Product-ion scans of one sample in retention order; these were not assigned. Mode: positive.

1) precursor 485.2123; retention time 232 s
- 258.995 (57)
- 306.112 (46)
- 372.730 (50)
- 438.243 (48)
- 441.976 (45)
- 465.293 (43)
- 474.773 (39)
- 482.502 (47)
- 482.760 (54)
- 485.218 (100)

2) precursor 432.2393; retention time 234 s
- 140.865 (24)
- 156.110 (22)
- 220.097 (20)
- 247.035 (22)
- 363.174 (20)
- 429.213 (20)
- 430.267 (19)
- 430.297 (20)
- 430.734 (20)
- 432.238 (100)

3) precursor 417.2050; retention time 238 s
- 191.067 (46)
- 274.136 (47)
- 277.209 (55)
- 321.098 (43)
- 339.177 (35)
- 372.254 (44)
- 379.151 (50)
- 399.201 (36)
- 415.177 (50)
- 415.217 (100)

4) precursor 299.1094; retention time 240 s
- 95.037 (12)
- 117.072 (15)
- 212.203 (13)
- 223.080 (11)
- 237.099 (11)
- 247.076 (14)
- 254.219 (12)
- 257.246 (16)
- 297.189 (12)
- 299.109 (100)

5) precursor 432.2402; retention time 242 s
- 125.998 (13)
- 138.019 (13)
- 140.077 (15)
- 277.219 (13)
- 293.169 (14)
- 304.124 (18)
- 332.267 (16)
- 405.224 (14)
- 414.241 (14)
- 432.238 (100)

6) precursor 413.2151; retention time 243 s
- 143.108 (77)
- 150.067 (61)
- 160.131 (55)
- 193.147 (59)
- 271.139 (59)
- 276.950 (100)
- 329.316 (58)
- 371.022 (64)
- 396.245 (74)
- 411.232 (62)

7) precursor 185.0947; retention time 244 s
- 127.092 (58)
- 144.957 (23)
- 145.102 (100)
- 155.047 (48)
- 156.142 (41)
- 163.114 (38)
- 164.125 (46)
- 165.167 (9)
- 183.097 (28)
- 183.148 (31)

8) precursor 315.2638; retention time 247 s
- 95.085 (6)
- 211.122 (7)
- 212.202 (100)
- 213.203 (28)
- 219.026 (7)
- 225.103 (7)
- 311.196 (8)
- 313.216 (8)
- 313.246 (7)
- 315.267 (13)

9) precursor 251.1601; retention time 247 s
- 79.070 (15)
- 95.052 (21)
- 119.048 (17)
- 125.066 (26)
- 149.100 (16)
- 183.970 (19)
- 209.927 (19)
- 213.099 (16)
- 249.150 (45)
- 251.160 (100)

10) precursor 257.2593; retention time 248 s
- 95.083 (23)
- 121.107 (22)
- 129.093 (25)
- 155.025 (17)
- 181.171 (19)
- 198.186 (19)
- 212.199 (32)
- 237.936 (20)
- 255.108 (21)
- 257.256 (100)

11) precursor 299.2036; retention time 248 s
- 211.997 (38)
- 215.135 (36)
- 224.074 (52)
- 228.770 (40)
- 230.069 (37)
- 232.114 (43)
- 275.191 (36)
- 297.111 (34)
- 297.197 (41)
- 297.242 (100)

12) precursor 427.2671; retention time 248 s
- 151.076 (29)
- 173.118 (41)
- 182.107 (30)
- 193.086 (40)
- 203.122 (48)
- 210.120 (28)
- 265.187 (29)
- 327.228 (35)
- 377.092 (37)
- 427.269 (100)

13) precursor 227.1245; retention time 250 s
- 77.991 (100)
- 123.011 (71)
- 149.059 (98)
- 184.097 (69)
- 185.187 (78)
- 205.039 (58)
- 205.159 (93)
- 211.172 (75)
- 216.164 (85)
- 225.112 (84)

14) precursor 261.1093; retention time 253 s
- 106.022 (14)
- 129.055 (13)
- 136.078 (12)
- 151.073 (19)
- 161.047 (12)
- 243.162 (12)
- 245.156 (11)
- 257.166 (13)
- 259.198 (14)
- 261.110 (100)

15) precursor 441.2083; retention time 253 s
- 128.143 (11)
- 145.103 (11)
- 201.046 (13)
- 263.179 (12)
- 322.104 (15)
- 416.159 (12)
- 424.310 (11)
- 427.481 (12)
- 438.274 (19)
- 441.210 (100)

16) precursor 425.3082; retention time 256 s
- 121.100 (67)
- 146.049 (76)
- 209.112 (59)
- 233.180 (70)
- 237.056 (67)
- 261.123 (70)
- 262.124 (61)
- 291.013 (70)
- 423.229 (62)
- 423.258 (100)

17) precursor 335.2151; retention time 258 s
- 100.051 (59)
- 231.142 (67)
- 277.140 (71)
- 292.032 (78)
- 315.127 (73)
- 315.155 (57)
- 317.130 (96)
- 330.213 (73)
- 333.179 (100)
- 333.229 (73)

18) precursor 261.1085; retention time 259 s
- 107.049 (22)
- 199.910 (18)
- 203.052 (15)
- 225.181 (15)
- 231.009 (15)
- 231.112 (21)
- 237.099 (17)
- 258.812 (15)
- 259.199 (18)
- 261.109 (100)

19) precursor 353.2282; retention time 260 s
- 141.006 (5)
- 183.094 (4)
- 276.202 (6)
- 319.107 (4)
- 325.197 (5)
- 331.237 (5)
- 336.244 (6)
- 351.203 (15)
- 351.254 (4)
- 353.230 (100)

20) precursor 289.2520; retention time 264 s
- 140.145 (22)
- 169.154 (22)
- 221.205 (27)
- 222.218 (27)
- 240.230 (26)
- 252.229 (100)
- 269.222 (28)
- 271.245 (24)
- 287.128 (24)
- 287.277 (23)

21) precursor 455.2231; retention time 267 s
- 135.081 (10)
- 211.096 (9)
- 225.097 (11)
- 243.091 (11)
- 302.114 (11)
- 319.217 (9)
- 361.254 (12)
- 372.780 (10)
- 453.312 (10)
- 455.224 (100)

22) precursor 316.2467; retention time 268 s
- 113.130 (8)
- 147.114 (10)
- 159.108 (8)
- 214.027 (9)
- 222.186 (9)
- 257.173 (10)
- 275.195 (8)
- 277.206 (10)
- 297.270 (9)
- 316.249 (100)

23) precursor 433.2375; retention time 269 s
- 125.097 (43)
- 165.144 (48)
- 189.122 (39)
- 190.095 (44)
- 227.131 (89)
- 245.138 (77)
- 397.217 (70)
- 406.219 (49)
- 415.230 (100)
- 416.252 (84)

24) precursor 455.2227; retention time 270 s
- 157.099 (20)
- 181.077 (19)
- 321.090 (16)
- 328.685 (20)
- 389.226 (23)
- 402.010 (19)
- 413.272 (23)
- 430.771 (22)
- 453.258 (23)
- 455.225 (100)

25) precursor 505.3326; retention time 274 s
- 91.051 (15)
- 239.030 (15)
- 261.113 (16)
- 331.201 (14)
- 351.213 (17)
- 359.300 (17)
- 439.243 (14)
- 503.191 (16)
- 503.611 (16)
- 505.330 (100)

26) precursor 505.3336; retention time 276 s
- 149.098 (15)
- 205.124 (15)
- 270.903 (12)
- 279.144 (21)
- 335.667 (18)
- 431.333 (12)
- 453.184 (12)
- 454.812 (12)
- 484.365 (12)
- 505.333 (100)

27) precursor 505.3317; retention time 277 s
- 121.028 (26)
- 217.160 (17)
- 245.118 (20)
- 299.160 (19)
- 327.192 (20)
- 331.215 (20)
- 336.247 (21)
- 503.245 (26)
- 503.326 (23)
- 505.335 (100)

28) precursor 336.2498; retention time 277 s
- 164.105 (26)
- 195.122 (27)
- 195.213 (41)
- 211.105 (26)
- 250.154 (29)
- 271.155 (28)
- 279.201 (29)
- 284.171 (26)
- 289.209 (26)
- 336.247 (100)

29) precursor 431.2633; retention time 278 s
- 220.111 (28)
- 318.155 (25)
- 321.261 (25)
- 336.255 (25)
- 371.256 (26)
- 376.138 (26)
- 384.682 (28)
- 428.309 (26)
- 429.280 (24)
- 431.265 (100)

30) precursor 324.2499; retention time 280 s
- 132.945 (14)
- 164.894 (13)
- 192.879 (11)
- 197.223 (11)
- 215.255 (13)
- 234.775 (14)
- 292.737 (11)
- 294.278 (11)
- 305.178 (11)
- 324.250 (100)

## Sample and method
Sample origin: Homo sapiens
Acquired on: maXis
Preparation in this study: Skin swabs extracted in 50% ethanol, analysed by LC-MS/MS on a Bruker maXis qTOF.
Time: day 6
Material: facial skin swab
Dataset: 3D molecular analysis of skin surface Time Course -man-Face. MS/MS Data
